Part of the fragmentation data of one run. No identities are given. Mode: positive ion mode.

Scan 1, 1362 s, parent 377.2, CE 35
ProductMz	Rel. Int.
231.0	1.00
249.0	0.55
359.0	0.52
129.1	0.50
127.1	0.29
317.2	0.27
318.3	0.17
248.4	0.17
340.8	0.17
368.4	0.12
145.1	0.11
213.0	0.06
314.3	0.05
331.3	0.05

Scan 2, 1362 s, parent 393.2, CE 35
ProductMz	Rel. Int.
376.7	1.00
248.9	0.27
231.0	0.22
375.7	0.09
358.9	0.05
129.2	0.04
147.0	0.03
127.1	0.03

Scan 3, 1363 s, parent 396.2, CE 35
ProductMz	Rel. Int.
377.7	1.00
250.1	0.22
232.0	0.15
376.5	0.11
249.1	0.07
231.3	0.06
359.8	0.05
386.4	0.03
147.1	0.03
129.1	0.02
355.1	0.02

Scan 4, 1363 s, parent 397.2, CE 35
ProductMz	Rel. Int.
378.9	1.00
378.1	0.36
251.1	0.24
233.0	0.14
387.9	0.08
355.9	0.08
250.3	0.08
129.0	0.06
377.1	0.05
360.9	0.05
232.0	0.05
355.2	0.05
310.2	0.04
249.7	0.03

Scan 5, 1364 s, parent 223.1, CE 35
ProductMz	Rel. Int.
207.1	1.00
209.1	0.10

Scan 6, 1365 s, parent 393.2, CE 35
ProductMz	Rel. Int.
376.8	1.00
248.9	0.34
231.0	0.22
375.9	0.11
358.9	0.06
129.2	0.05
147.1	0.03
127.0	0.03
145.1	0.03
385.6	0.03
341.1	0.02
333.1	0.02
378.0	0.02

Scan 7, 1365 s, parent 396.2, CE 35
ProductMz	Rel. Int.
377.8	1.00
250.0	0.34
232.1	0.23
377.0	0.17
249.1	0.10
360.0	0.09
129.1	0.06
342.1	0.05
231.1	0.05
146.8	0.04
354.8	0.04
355.6	0.03
379.2	0.03
323.9	0.02

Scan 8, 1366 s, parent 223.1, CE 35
ProductMz	Rel. Int.
207.1	1.00
209.0	0.12

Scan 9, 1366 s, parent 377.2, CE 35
ProductMz	Rel. Int.
360.0	1.00
232.1	0.67
271.2	0.51
337.0	0.50
250.1	0.35
319.2	0.31
129.0	0.24
318.2	0.23
231.2	0.22
341.6	0.19
243.2	0.19
310.0	0.18
333.1	0.18
354.6	0.17

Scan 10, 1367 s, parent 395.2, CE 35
ProductMz	Rel. Int.
376.8	1.00
248.9	0.55
231.0	0.29
376.1	0.21
359.1	0.09
145.0	0.08
129.1	0.08
333.0	0.07
147.1	0.07
341.1	0.06
127.0	0.04
386.1	0.03
358.5	0.02
146.2	0.02

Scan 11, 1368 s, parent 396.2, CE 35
ProductMz	Rel. Int.
377.8	1.00
250.1	0.47
232.0	0.28
376.9	0.18
359.9	0.11
249.0	0.11
342.0	0.07
230.9	0.07
129.1	0.06
334.2	0.05
147.2	0.05
387.2	0.04
375.9	0.03
386.5	0.03

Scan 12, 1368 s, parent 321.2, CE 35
ProductMz	Rel. Int.
120.1	1.00
275.2	0.64
166.1	0.50
234.2	0.42
216.3	0.26
303.1	0.11
174.1	0.10
146.1	0.07
280.1	0.07
262.3	0.06
220.1	0.05
103.1	0.04
149.1	0.04
157.2	0.03

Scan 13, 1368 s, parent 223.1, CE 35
ProductMz	Rel. Int.
207.1	1.00
209.0	0.10

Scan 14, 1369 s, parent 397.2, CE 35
ProductMz	Rel. Int.
378.9	1.00
250.9	0.40
378.2	0.27
233.1	0.24
250.2	0.17
129.1	0.08
360.9	0.07
342.7	0.07
355.6	0.06
377.3	0.06
231.9	0.06
147.0	0.05
335.1	0.05
387.6	0.05

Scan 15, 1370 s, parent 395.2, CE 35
ProductMz	Rel. Int.
376.9	1.00
249.0	0.63
376.2	0.45
231.0	0.35
145.0	0.28
359.1	0.12
127.1	0.11
358.3	0.09
129.1	0.08
341.2	0.08
147.1	0.07
333.1	0.07
146.2	0.04
340.4	0.03

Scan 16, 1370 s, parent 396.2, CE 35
ProductMz	Rel. Int.
378.0	1.00
377.2	0.50
250.1	0.50
232.1	0.37
249.1	0.20
334.2	0.10
129.1	0.09
342.2	0.08
360.1	0.08
147.2	0.07
386.4	0.07
359.5	0.06
144.9	0.05
230.9	0.05

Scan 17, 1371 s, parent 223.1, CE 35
ProductMz	Rel. Int.
207.1	1.00
209.1	0.11

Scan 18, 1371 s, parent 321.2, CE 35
ProductMz	Rel. Int.
120.1	1.00
275.3	0.69
166.2	0.59
234.1	0.50
216.2	0.28
303.1	0.27
280.0	0.17
174.1	0.11
146.1	0.08
262.2	0.06
279.4	0.06
156.1	0.06
149.1	0.05
171.3	0.05

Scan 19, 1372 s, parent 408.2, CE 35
ProductMz	Rel. Int.
393.0	1.00
392.4	0.16
394.0	0.09
375.2	0.04
391.3	0.04
390.4	0.03

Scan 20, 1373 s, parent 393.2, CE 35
ProductMz	Rel. Int.
374.9	1.00
145.0	0.80
357.0	0.24
127.1	0.23
374.3	0.09
248.9	0.05
231.1	0.05
149.1	0.04
383.8	0.03
339.1	0.03
213.2	0.02
187.0	0.02

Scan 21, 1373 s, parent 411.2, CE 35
ProductMz	Rel. Int.
394.0	1.00
393.3	0.33
376.2	0.05
145.0	0.02

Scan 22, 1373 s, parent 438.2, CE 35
ProductMz	Rel. Int.
392.9	1.00
375.0	0.53
145.1	0.49
357.1	0.17
392.3	0.11
127.0	0.06
144.5	0.05
213.2	0.05
230.9	0.05
339.1	0.04
248.9	0.03
356.5	0.03
402.6	0.03
419.9	0.03

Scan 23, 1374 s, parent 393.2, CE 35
ProductMz	Rel. Int.
376.1	1.00
145.0	0.90
375.2	0.47
127.0	0.25
358.1	0.20
146.0	0.08
374.4	0.07
357.1	0.06
232.2	0.05
128.1	0.05
250.0	0.04
340.3	0.03
214.1	0.03
249.1	0.03

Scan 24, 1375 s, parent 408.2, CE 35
ProductMz	Rel. Int.
392.9	1.00
394.1	0.17
375.0	0.05

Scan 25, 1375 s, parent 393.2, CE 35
ProductMz	Rel. Int.
375.0	1.00
145.0	0.71
357.1	0.20
127.1	0.19
249.1	0.05
231.1	0.04
339.0	0.04
331.2	0.03
213.2	0.03
187.1	0.02

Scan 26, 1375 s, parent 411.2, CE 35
ProductMz	Rel. Int.
393.8	1.00
376.1	0.05

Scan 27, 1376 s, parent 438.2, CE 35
ProductMz	Rel. Int.
393.0	1.00
375.1	0.62
145.1	0.60
357.0	0.26
392.3	0.10
127.1	0.07
213.0	0.05
249.1	0.04
231.0	0.04
420.2	0.03
339.1	0.02
187.1	0.02
429.1	0.02

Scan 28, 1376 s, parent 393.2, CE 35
ProductMz	Rel. Int.
376.0	1.00
145.0	0.90
375.1	0.58
127.1	0.27
358.0	0.15
357.0	0.09
146.1	0.06
385.0	0.05
250.0	0.04
128.1	0.03
232.1	0.02
231.2	0.02
249.1	0.02
214.1	0.02

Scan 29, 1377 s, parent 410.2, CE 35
ProductMz	Rel. Int.
392.9	1.00
394.0	0.13
375.0	0.04

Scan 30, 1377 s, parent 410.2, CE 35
ProductMz	Rel. Int.
394.0	1.00
393.2	0.20
376.1	0.04

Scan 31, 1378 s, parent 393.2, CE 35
ProductMz	Rel. Int.
375.0	1.00
145.1	0.63
357.0	0.19
127.1	0.19
249.1	0.05
231.2	0.03
331.2	0.03
339.2	0.02
187.0	0.02
213.1	0.02

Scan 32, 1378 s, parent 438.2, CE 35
ProductMz	Rel. Int.
393.1	1.00
145.0	0.52
375.1	0.48
357.1	0.23
392.4	0.20
127.0	0.07
374.5	0.07
213.1	0.06
420.1	0.06
231.0	0.05
339.2	0.04
429.0	0.03
249.2	0.03
403.1	0.03

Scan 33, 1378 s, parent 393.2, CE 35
ProductMz	Rel. Int.
376.1	1.00
145.0	0.67
375.1	0.37
358.2	0.24
127.1	0.18
146.0	0.07
384.9	0.05
250.1	0.04
357.1	0.04
331.9	0.03
232.1	0.02
214.0	0.02
371.0	0.02
384.2	0.02

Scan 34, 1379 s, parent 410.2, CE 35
ProductMz	Rel. Int.
392.9	1.00
394.0	0.11
391.4	0.03
375.1	0.03
145.1	0.02

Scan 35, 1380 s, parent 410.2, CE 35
ProductMz	Rel. Int.
394.0	1.00
393.2	0.15
376.1	0.04

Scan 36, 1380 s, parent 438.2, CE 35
ProductMz	Rel. Int.
393.1	1.00
145.1	0.74
375.1	0.60
392.5	0.43
357.1	0.25
403.1	0.16
420.0	0.11
428.9	0.09
127.1	0.09
421.1	0.09
374.5	0.08
248.9	0.08
402.4	0.08
213.1	0.06

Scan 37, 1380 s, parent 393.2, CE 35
ProductMz	Rel. Int.
145.0	1.00
375.2	0.99
374.6	0.40
357.0	0.28
127.1	0.24
383.8	0.16
149.1	0.08
249.1	0.07
231.1	0.06
347.1	0.05
339.2	0.05
150.0	0.04
352.0	0.04
253.2	0.04

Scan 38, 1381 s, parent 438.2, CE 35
ProductMz	Rel. Int.
394.0	1.00
376.1	0.67
145.0	0.52
403.8	0.28
393.3	0.23
421.0	0.19
358.0	0.18
421.9	0.10
375.2	0.08
146.1	0.07
385.8	0.06
127.1	0.05
232.1	0.05
332.3	0.03

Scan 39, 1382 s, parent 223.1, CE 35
ProductMz	Rel. Int.
207.1	1.00
208.1	0.19
209.0	0.11
183.1	0.06

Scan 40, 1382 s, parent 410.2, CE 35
ProductMz	Rel. Int.
393.0	1.00
392.3	0.25
374.9	0.06
368.9	0.02
400.9	0.02
144.9	0.02

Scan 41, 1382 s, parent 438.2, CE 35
ProductMz	Rel. Int.
393.1	1.00
145.1	0.44
403.1	0.39
375.1	0.32
357.1	0.22
420.2	0.22
392.4	0.21
231.1	0.15
402.3	0.13
385.3	0.13
429.4	0.10
428.7	0.09
384.6	0.09
421.1	0.08

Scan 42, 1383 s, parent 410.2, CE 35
ProductMz	Rel. Int.
394.0	1.00
393.1	0.28
370.0	0.05
376.3	0.03
264.3	0.02

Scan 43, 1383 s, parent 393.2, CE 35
ProductMz	Rel. Int.
145.0	1.00
375.2	0.80
357.0	0.28
127.0	0.28
374.6	0.21
383.9	0.09
339.1	0.08
347.2	0.08
150.1	0.07
149.1	0.07
352.0	0.06
249.2	0.05
151.1	0.05
231.0	0.04

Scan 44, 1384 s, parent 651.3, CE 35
ProductMz	Rel. Int.
633.2	1.00
634.2	0.42
605.3	0.09
606.3	0.06
414.1	0.03

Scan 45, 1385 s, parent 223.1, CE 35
ProductMz	Rel. Int.
207.1	1.00
209.0	0.11

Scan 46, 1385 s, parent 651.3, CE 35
ProductMz	Rel. Int.
634.2	1.00
606.3	0.11

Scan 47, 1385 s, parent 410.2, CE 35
ProductMz	Rel. Int.
393.0	1.00
392.4	0.33
401.4	0.02

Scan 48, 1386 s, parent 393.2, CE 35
ProductMz	Rel. Int.
145.0	1.00
375.1	0.80
357.1	0.39
127.0	0.22
374.4	0.15
384.1	0.06
231.1	0.06
187.1	0.05
339.2	0.04
347.2	0.04
356.4	0.03
351.9	0.03
149.1	0.03
328.8	0.02

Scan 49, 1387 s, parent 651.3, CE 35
ProductMz	Rel. Int.
633.2	1.00
634.2	0.42
605.3	0.09
606.3	0.05
414.1	0.03

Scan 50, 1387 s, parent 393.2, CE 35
ProductMz	Rel. Int.
145.0	1.00
375.0	0.79
356.9	0.40
127.0	0.24
339.2	0.08
231.0	0.07
187.2	0.04
149.1	0.04
338.5	0.03
249.2	0.02

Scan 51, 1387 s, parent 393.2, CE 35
ProductMz	Rel. Int.
145.0	1.00
376.0	0.87
358.1	0.44
375.1	0.28
127.1	0.25
357.2	0.12
146.1	0.11
340.2	0.07
187.2	0.05
232.2	0.04
384.7	0.04
250.1	0.03
339.5	0.03
348.1	0.03

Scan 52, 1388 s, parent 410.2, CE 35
ProductMz	Rel. Int.
393.0	1.00
392.3	0.24
145.1	0.02

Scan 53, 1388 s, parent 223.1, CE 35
ProductMz	Rel. Int.
207.1	1.00
209.0	0.11

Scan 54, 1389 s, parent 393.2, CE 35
ProductMz	Rel. Int.
145.1	1.00
374.9	0.74
357.1	0.41
127.1	0.26
339.0	0.09
356.5	0.08
149.1	0.08
231.2	0.05
187.1	0.03
249.2	0.03
150.2	0.03
352.2	0.02

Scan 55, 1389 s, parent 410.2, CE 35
ProductMz	Rel. Int.
393.0	1.00
392.4	0.21
375.0	0.04
401.0	0.03

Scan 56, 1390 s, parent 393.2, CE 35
ProductMz	Rel. Int.
145.0	1.00
376.1	0.70
358.1	0.36
375.2	0.27
127.1	0.24
340.1	0.11
357.1	0.11
146.1	0.08
232.2	0.06
128.2	0.04
187.2	0.03
249.9	0.02
353.0	0.02
339.0	0.02

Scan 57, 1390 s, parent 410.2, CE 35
ProductMz	Rel. Int.
394.1	1.00
393.3	0.24
376.0	0.03

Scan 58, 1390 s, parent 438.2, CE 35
ProductMz	Rel. Int.
392.9	1.00
145.1	0.49
374.9	0.27
356.9	0.25
392.2	0.12
420.0	0.06
127.1	0.05
339.0	0.04
231.1	0.03
308.2	0.03
309.1	0.03
429.0	0.03
187.1	0.03
403.0	0.02

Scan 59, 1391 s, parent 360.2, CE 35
ProductMz	Rel. Int.
273.2	1.00
188.1	0.98
159.1	0.64
231.1	0.53
274.2	0.47
205.1	0.45
187.2	0.30
255.2	0.29
189.2	0.28
185.1	0.27
256.3	0.24
132.1	0.24
232.1	0.19
160.2	0.16

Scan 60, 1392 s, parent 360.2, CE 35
ProductMz	Rel. Int.
274.2	1.00
188.2	0.76
273.3	0.59
159.1	0.43
189.1	0.39
231.1	0.37
232.1	0.30
256.2	0.29
205.1	0.28
160.1	0.26
187.2	0.26
206.1	0.23
185.1	0.19
132.1	0.17

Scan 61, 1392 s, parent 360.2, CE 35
ProductMz	Rel. Int.
274.2	1.00
275.2	0.97
189.1	0.81
188.2	0.72
160.2	0.45
232.1	0.44
159.1	0.37
190.2	0.34
257.2	0.32
231.0	0.32
206.2	0.32
205.1	0.30
187.2	0.28
256.2	0.27

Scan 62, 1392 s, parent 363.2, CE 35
ProductMz	Rel. Int.
276.2	1.00
275.2	0.99
189.2	0.87
190.1	0.76
188.2	0.58
160.1	0.51
161.2	0.49
274.3	0.44
233.1	0.43
258.2	0.41
232.1	0.41
206.1	0.37
207.1	0.33
191.2	0.32

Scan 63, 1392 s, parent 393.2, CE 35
ProductMz	Rel. Int.
374.9	1.00
145.1	0.99
357.1	0.39
127.0	0.21
339.0	0.10
231.1	0.07
356.5	0.06
383.6	0.06
149.1	0.05
187.1	0.04
351.9	0.04
384.4	0.04
347.4	0.04
150.2	0.03

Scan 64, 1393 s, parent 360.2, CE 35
ProductMz	Rel. Int.
273.2	1.00
188.2	0.91
159.1	0.64
231.1	0.52
274.3	0.52
205.1	0.41
255.2	0.28
185.1	0.27
187.2	0.27
189.2	0.26
132.1	0.23
256.2	0.22
160.2	0.20
232.3	0.15

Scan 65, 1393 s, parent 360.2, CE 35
ProductMz	Rel. Int.
274.2	1.00
188.1	0.75
273.2	0.52
189.1	0.46
159.2	0.45
231.1	0.36
232.3	0.31
256.2	0.30
160.1	0.30
205.2	0.29
187.1	0.21
206.2	0.18
185.0	0.18
132.1	0.17

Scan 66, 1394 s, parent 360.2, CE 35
ProductMz	Rel. Int.
274.2	1.00
189.1	0.78
188.1	0.71
275.2	0.69
232.2	0.45
160.1	0.43
159.1	0.37
206.1	0.34
256.3	0.34
205.1	0.29
273.2	0.28
231.2	0.25
257.2	0.25
187.2	0.24

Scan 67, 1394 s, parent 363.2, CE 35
ProductMz	Rel. Int.
276.2	1.00
275.2	0.90
189.2	0.63
190.2	0.57
188.2	0.46
233.2	0.43
160.2	0.36
161.1	0.35
258.3	0.34
232.2	0.32
187.1	0.29
207.2	0.27
191.1	0.26
206.1	0.24

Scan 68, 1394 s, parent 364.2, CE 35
ProductMz	Rel. Int.
276.2	1.00
277.3	0.74
190.1	0.66
189.1	0.58
275.2	0.49
191.2	0.46
188.2	0.44
234.2	0.35
233.1	0.33
161.2	0.33
259.2	0.32
162.2	0.29
208.2	0.29
258.2	0.28

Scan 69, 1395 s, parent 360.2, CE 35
ProductMz	Rel. Int.
273.2	1.00
188.1	0.90
159.1	0.66
274.3	0.52
231.1	0.42
205.1	0.38
255.2	0.34
189.2	0.30
185.1	0.29
187.1	0.26
132.2	0.23
256.2	0.20
160.2	0.19
130.2	0.16

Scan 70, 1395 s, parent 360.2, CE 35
ProductMz	Rel. Int.
274.3	1.00
188.1	0.79
273.2	0.59
159.2	0.51
189.1	0.46
231.1	0.40
256.3	0.32
205.1	0.31
232.2	0.30
160.1	0.28
206.1	0.24
187.2	0.19
132.2	0.18
255.2	0.17

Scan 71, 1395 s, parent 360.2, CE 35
ProductMz	Rel. Int.
274.2	1.00
275.3	0.76
189.1	0.70
188.1	0.69
159.2	0.42
160.1	0.40
232.2	0.34
190.1	0.34
257.2	0.30
206.1	0.28
273.2	0.27
231.2	0.27
187.2	0.24
233.2	0.23

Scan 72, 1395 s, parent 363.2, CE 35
ProductMz	Rel. Int.
276.3	1.00
275.2	0.87
189.2	0.70
190.1	0.52
233.2	0.46
188.2	0.40
258.2	0.34
274.3	0.34
160.2	0.33
161.2	0.33
232.2	0.29
206.2	0.29
187.1	0.27
257.2	0.26

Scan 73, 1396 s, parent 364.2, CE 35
ProductMz	Rel. Int.
276.2	1.00
277.2	0.74
190.1	0.74
275.2	0.56
189.1	0.52
191.1	0.51
161.1	0.34
234.1	0.34
259.2	0.32
188.1	0.31
207.1	0.31
233.2	0.29
258.3	0.28
187.3	0.27

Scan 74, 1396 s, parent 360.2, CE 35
ProductMz	Rel. Int.
273.2	1.00
188.1	0.88
159.2	0.63
231.1	0.52
205.1	0.46
274.3	0.44
255.2	0.28
187.1	0.27
185.1	0.27
189.2	0.27
232.2	0.23
256.2	0.21
160.1	0.19
132.1	0.18

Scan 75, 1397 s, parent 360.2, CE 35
ProductMz	Rel. Int.
274.3	1.00
188.1	0.83
273.2	0.58
189.1	0.52
159.1	0.45
231.1	0.40
205.1	0.38
232.1	0.35
206.2	0.30
256.2	0.28
160.2	0.28
187.1	0.25
255.2	0.18
185.1	0.18

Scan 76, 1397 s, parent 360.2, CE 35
ProductMz	Rel. Int.
274.3	1.00
188.2	0.73
189.1	0.68
275.2	0.56
160.1	0.44
232.1	0.41
159.1	0.35
206.1	0.34
257.2	0.29
256.2	0.28
231.1	0.27
187.1	0.26
273.3	0.26
205.0	0.26

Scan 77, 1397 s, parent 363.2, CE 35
ProductMz	Rel. Int.
275.2	1.00
276.3	0.97
189.1	0.95
190.2	0.67
188.1	0.49
233.2	0.48
274.3	0.42
232.2	0.42
161.2	0.41
160.1	0.38
206.1	0.36
258.2	0.35
257.2	0.34
191.1	0.29

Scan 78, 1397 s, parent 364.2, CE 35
ProductMz	Rel. Int.
276.2	1.00
190.2	0.60
277.3	0.52
275.3	0.50
189.1	0.46
191.2	0.43
188.1	0.37
161.2	0.36
258.2	0.35
233.2	0.30
234.2	0.29
160.2	0.28
207.1	0.27
162.2	0.23

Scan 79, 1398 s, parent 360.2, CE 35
ProductMz	Rel. Int.
273.2	1.00
188.1	0.98
159.1	0.67
274.2	0.51
231.1	0.49
205.1	0.46
187.2	0.37
256.2	0.26
255.2	0.25
185.2	0.25
189.2	0.23
132.2	0.22
206.2	0.17
130.0	0.16

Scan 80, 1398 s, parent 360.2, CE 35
ProductMz	Rel. Int.
274.3	1.00
188.2	0.75
273.2	0.56
159.1	0.50
189.1	0.45
231.0	0.42
256.1	0.38
232.1	0.33
205.1	0.30
160.2	0.29
187.1	0.24
206.2	0.19
132.2	0.18
185.1	0.18

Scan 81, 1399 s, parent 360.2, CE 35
ProductMz	Rel. Int.
275.3	1.00
274.2	1.00
189.2	0.74
188.1	0.68
232.1	0.51
160.1	0.48
159.1	0.40
190.2	0.35
233.2	0.34
206.0	0.33
257.2	0.29
186.3	0.24
256.3	0.24
231.0	0.24

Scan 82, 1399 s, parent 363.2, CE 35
ProductMz	Rel. Int.
275.2	1.00
276.3	0.69
189.1	0.63
190.1	0.51
188.1	0.45
274.3	0.41
160.1	0.36
233.1	0.35
232.2	0.33
187.2	0.28
161.2	0.28
207.1	0.27
258.2	0.26
206.1	0.26

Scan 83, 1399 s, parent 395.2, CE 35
ProductMz	Rel. Int.
376.7	1.00
249.1	0.24
231.0	0.19
375.9	0.06
386.1	0.05
129.1	0.04
147.0	0.03
145.1	0.03
127.1	0.03
380.0	0.03
359.2	0.03
358.5	0.02

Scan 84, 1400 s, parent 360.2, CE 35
ProductMz	Rel. Int.
273.2	1.00
188.2	1.00
159.1	0.57
231.1	0.54
274.3	0.51
205.0	0.41
187.1	0.27
255.2	0.27
185.1	0.23
189.1	0.22
132.1	0.19
301.2	0.19
256.2	0.18
160.2	0.17

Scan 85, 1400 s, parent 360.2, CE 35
ProductMz	Rel. Int.
188.1	1.00
274.2	0.92
273.3	0.92
159.2	0.65
231.1	0.53
189.1	0.47
205.1	0.45
256.1	0.36
185.1	0.28
232.2	0.27
206.2	0.26
187.2	0.25
160.2	0.25
255.2	0.24

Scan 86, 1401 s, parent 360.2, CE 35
ProductMz	Rel. Int.
275.2	1.00
189.2	0.87
274.2	0.83
188.1	0.75
232.1	0.54
160.2	0.50
190.2	0.38
257.2	0.36
159.1	0.36
206.1	0.32
233.2	0.32
187.1	0.28
256.2	0.28
231.1	0.26

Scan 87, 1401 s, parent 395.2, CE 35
ProductMz	Rel. Int.
377.0	1.00
376.4	0.46
249.1	0.34
230.9	0.23
375.7	0.09
248.5	0.08
147.0	0.06
385.5	0.06
145.0	0.04
371.4	0.04
358.7	0.03
333.2	0.03
332.3	0.03
386.4	0.03

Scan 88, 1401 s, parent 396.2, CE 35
ProductMz	Rel. Int.
377.8	1.00
250.1	0.22
377.1	0.22
232.0	0.15
327.8	0.07
386.8	0.05
349.8	0.04
249.2	0.03
360.1	0.03
129.3	0.03
351.3	0.02
231.0	0.02
127.2	0.02
354.6	0.02

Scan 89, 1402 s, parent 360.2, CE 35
ProductMz	Rel. Int.
188.1	1.00
273.2	0.98
159.1	0.67
274.3	0.64
231.1	0.60
205.1	0.43
256.1	0.38
189.2	0.31
255.2	0.30
185.1	0.27
187.1	0.27
132.2	0.22
341.1	0.19
160.1	0.19

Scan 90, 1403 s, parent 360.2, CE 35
ProductMz	Rel. Int.
274.2	1.00
188.1	0.66
273.2	0.54
159.1	0.52
189.1	0.47
231.1	0.36
256.2	0.36
205.2	0.30
232.1	0.29
160.2	0.29
187.3	0.22
206.1	0.22
255.2	0.19
302.1	0.17

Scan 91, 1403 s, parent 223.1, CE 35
ProductMz	Rel. Int.
207.1	1.00
209.0	0.12

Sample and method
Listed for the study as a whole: Physcomitrium patens, blank sample
Instrument: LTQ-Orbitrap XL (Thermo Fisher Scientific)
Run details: treatment: 14C treatment; strain: Gransden; organism: Physcomitrium patens; tissue: gametophore
Title: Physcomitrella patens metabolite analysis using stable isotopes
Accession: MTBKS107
